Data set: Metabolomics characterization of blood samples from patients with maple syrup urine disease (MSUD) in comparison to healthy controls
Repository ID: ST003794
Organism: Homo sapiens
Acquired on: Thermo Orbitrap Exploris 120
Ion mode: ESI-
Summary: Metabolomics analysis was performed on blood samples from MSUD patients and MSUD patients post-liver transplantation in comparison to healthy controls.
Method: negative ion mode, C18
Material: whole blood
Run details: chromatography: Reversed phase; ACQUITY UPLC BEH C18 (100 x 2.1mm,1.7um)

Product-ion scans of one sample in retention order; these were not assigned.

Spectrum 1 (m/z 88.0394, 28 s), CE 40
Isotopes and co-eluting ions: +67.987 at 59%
major [50-100%]	88.0393
minor [0-15%]	58.2365 / 71.0130

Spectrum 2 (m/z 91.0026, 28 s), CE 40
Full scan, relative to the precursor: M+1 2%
major [50-100%]	61.8880 / 79.6981

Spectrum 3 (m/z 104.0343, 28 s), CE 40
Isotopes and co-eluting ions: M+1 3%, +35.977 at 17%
major [50-100%]	72.0080 / 74.0236
moderate [15-50%]	104.0342
minor [0-15%]	75.0269

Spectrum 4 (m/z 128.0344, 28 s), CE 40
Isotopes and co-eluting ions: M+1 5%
major [50-100%]	128.0342
minor [0-15%]	51.1366 / 54.5426

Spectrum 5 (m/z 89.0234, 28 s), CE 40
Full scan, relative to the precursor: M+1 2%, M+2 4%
major [50-100%]	89.0233
minor [0-15%]	71.0129 / 75.2890 / 87.0087

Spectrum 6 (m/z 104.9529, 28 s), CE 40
major [50-100%]	72.0081 / 74.0238 / 75.0268

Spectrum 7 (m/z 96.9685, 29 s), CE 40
major [50-100%]	78.9579
moderate [15-50%]	96.9689

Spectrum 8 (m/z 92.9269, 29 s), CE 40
major [50-100%]	92.9269
minor [0-15%]	92.9478 / 93.0448

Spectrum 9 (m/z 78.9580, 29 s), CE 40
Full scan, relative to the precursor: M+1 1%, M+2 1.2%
major [50-100%]	78.9579
minor [0-15%]	78.9362 / 78.9788

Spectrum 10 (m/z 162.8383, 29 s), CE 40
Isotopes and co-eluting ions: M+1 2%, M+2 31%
major [50-100%]	162.8383
minor [0-15%]	72.0076 / 74.0236 / 75.0073 / 78.9575 / 94.9239 / 96.9688 / 104.0343

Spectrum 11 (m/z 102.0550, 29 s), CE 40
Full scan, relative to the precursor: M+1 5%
major [50-100%]	74.0235 / 102.0549
moderate [15-50%]	72.0079
minor [0-15%]	57.0336

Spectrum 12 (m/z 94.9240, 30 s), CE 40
major [50-100%]	78.9580
minor [0-15%]	94.9240

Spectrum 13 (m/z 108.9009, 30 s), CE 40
major [50-100%]	78.9577 / 108.9009
minor [0-15%]	53.7353 / 75.2830 / 103.3650

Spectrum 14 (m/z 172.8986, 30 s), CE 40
major [50-100%]	131.0816
minor [0-15%]	78.9579 / 96.9685 / 131.0444 / 132.0850

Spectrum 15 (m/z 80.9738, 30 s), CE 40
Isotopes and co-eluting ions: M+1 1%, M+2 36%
major [50-100%]	72.7657

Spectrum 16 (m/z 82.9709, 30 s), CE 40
major [50-100%]	51.2543 / 53.0251 / 53.6123 / 54.5123 / 56.4190 / 57.7196 / 60.8071 / 61.1403 / 62.6481 / 64.1843 / 67.0571 / 70.3460 / 72.4279 / 74.5232 / 77.5916 / 79.4525 / 80.0585 / 80.7627

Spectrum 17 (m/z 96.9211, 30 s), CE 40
major [50-100%]	78.9580

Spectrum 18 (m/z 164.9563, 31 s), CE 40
major [50-100%]	96.9687
moderate [15-50%]	78.9579
minor [0-15%]	92.9268 / 96.9888 / 105.0175 / 108.0439 / 131.0441

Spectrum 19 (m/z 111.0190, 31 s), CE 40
major [50-100%]	111.0189
moderate [15-50%]	78.9579
minor [0-15%]	50.8968 / 85.0283

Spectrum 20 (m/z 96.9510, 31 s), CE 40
major [50-100%]	78.9580

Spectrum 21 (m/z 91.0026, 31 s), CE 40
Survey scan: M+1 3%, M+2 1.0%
major [50-100%]	65.0136 / 80.1416

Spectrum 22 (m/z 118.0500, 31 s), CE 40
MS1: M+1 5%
major [50-100%]	72.0078 / 74.0237
moderate [15-50%]	61.9873 / 118.0497

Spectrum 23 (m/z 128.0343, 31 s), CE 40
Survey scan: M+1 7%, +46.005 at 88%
major [50-100%]	128.0344
minor [0-15%]	70.2370 / 80.1345 / 88.0389 / 108.7362

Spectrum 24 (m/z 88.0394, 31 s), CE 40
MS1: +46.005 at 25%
major [50-100%]	88.0393
minor [0-15%]	61.1078 / 64.3935 / 71.0129

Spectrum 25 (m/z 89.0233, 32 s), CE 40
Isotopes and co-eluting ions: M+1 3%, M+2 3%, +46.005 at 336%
major [50-100%]	89.0233
minor [0-15%]	71.0128 / 74.7640 / 87.0071

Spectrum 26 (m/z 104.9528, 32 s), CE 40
major [50-100%]	59.0127 / 72.9923 / 75.0074
moderate [15-50%]	72.0075

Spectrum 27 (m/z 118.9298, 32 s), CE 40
major [50-100%]	61.9871
moderate [15-50%]	52.7255 / 109.9070 / 118.9270

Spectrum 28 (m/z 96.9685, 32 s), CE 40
major [50-100%]	78.9580
moderate [15-50%]	96.9690

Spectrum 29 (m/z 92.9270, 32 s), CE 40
major [50-100%]	92.9269
minor [0-15%]	92.0247 / 92.9496 / 93.0448

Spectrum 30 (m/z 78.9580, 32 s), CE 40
major [50-100%]	78.9580
minor [0-15%]	78.9784

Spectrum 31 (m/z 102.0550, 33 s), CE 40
major [50-100%]	72.0081 / 74.0236 / 102.0549
minor [0-15%]	59.0130 / 74.9610

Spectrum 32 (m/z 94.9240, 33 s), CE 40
major [50-100%]	78.9579
minor [0-15%]	94.9240

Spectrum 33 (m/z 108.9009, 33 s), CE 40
major [50-100%]	78.9580 / 108.9011
moderate [15-50%]	82.0285
minor [0-15%]	54.9001

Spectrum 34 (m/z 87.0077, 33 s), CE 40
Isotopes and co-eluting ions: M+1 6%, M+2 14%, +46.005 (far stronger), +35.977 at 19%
major [50-100%]	71.0127 / 87.0078
minor [0-15%]	66.7192

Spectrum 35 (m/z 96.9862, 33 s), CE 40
major [50-100%]	78.9579

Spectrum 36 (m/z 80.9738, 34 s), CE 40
major [50-100%]	56.1596

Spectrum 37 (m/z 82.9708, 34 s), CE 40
major [50-100%]	63.7537

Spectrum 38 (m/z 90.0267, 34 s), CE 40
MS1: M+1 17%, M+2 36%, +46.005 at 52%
major [50-100%]	90.0266
minor [0-15%]	54.0052 / 80.1297

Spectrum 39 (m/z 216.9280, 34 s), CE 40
major [50-100%]	78.9580 / 96.9687
moderate [15-50%]	168.0423 / 198.9173
minor [0-15%]	88.0393 / 96.9222 / 187.0735 / 216.9289

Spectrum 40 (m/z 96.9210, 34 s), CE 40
major [50-100%]	78.9580

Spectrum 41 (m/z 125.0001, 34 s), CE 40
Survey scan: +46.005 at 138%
major [50-100%]	78.9580 / 81.9519 / 89.0233
moderate [15-50%]	83.0258

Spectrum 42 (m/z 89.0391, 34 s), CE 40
major [50-100%]	71.0127 / 87.0077

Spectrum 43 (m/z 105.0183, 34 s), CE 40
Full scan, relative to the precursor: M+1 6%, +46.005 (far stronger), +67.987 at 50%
major [50-100%]	105.0183
moderate [15-50%]	59.0124 / 72.9919 / 75.0074

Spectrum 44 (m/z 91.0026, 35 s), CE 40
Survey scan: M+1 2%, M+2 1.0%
major [50-100%]	65.0138 / 88.5063

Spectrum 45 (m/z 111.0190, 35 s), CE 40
major [50-100%]	111.0191
moderate [15-50%]	78.9580
minor [0-15%]	79.9562

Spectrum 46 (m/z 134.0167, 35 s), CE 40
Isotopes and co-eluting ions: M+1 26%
major [50-100%]	92.0244
minor [0-15%]	65.0135 / 93.0286 / 96.9687 / 116.0063 / 134.0179

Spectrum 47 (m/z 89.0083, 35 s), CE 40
major [50-100%]	71.0127 / 87.0076

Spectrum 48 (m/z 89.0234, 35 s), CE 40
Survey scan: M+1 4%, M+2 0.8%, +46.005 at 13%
major [50-100%]	89.0233
minor [0-15%]	71.0128 / 87.0077

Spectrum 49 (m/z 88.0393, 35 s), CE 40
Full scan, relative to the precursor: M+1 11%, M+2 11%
major [50-100%]	71.0127
moderate [15-50%]	88.0396
minor [0-15%]	72.9923

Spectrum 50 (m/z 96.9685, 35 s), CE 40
major [50-100%]	78.9580
moderate [15-50%]	96.9688

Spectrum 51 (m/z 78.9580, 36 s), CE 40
major [50-100%]	78.9580
minor [0-15%]	78.9358 / 78.9795

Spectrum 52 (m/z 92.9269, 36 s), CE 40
major [50-100%]	92.9270
minor [0-15%]	82.4015

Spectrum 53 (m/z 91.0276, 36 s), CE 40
major [50-100%]	91.0277
minor [0-15%]	64.4560 / 65.0136 / 70.1424

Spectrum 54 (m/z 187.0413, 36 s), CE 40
major [50-100%]	96.9686 / 115.0197 / 187.0414
moderate [15-50%]	78.9580
minor [0-15%]	71.0128 / 74.0236 / 88.0390 / 101.0710 / 102.0549 / 116.0230 / 128.0347 / 131.0450 / 151.0248 / 170.0552

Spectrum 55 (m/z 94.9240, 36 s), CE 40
major [50-100%]	78.9580
minor [0-15%]	94.9240

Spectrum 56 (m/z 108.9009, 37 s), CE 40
major [50-100%]	78.9582 / 108.9015
moderate [15-50%]	82.0287
minor [0-15%]	92.8866

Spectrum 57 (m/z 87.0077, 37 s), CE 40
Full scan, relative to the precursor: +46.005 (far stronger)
major [50-100%]	71.0127 / 87.0077
minor [0-15%]	72.9922

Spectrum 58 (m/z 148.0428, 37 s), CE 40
major [50-100%]	89.0232
minor [0-15%]	90.0267 / 90.0889 / 129.8883

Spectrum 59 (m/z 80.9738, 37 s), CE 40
major [50-100%]	73.1014

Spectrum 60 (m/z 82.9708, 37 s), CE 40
major [50-100%]	70.0439 / 78.3625
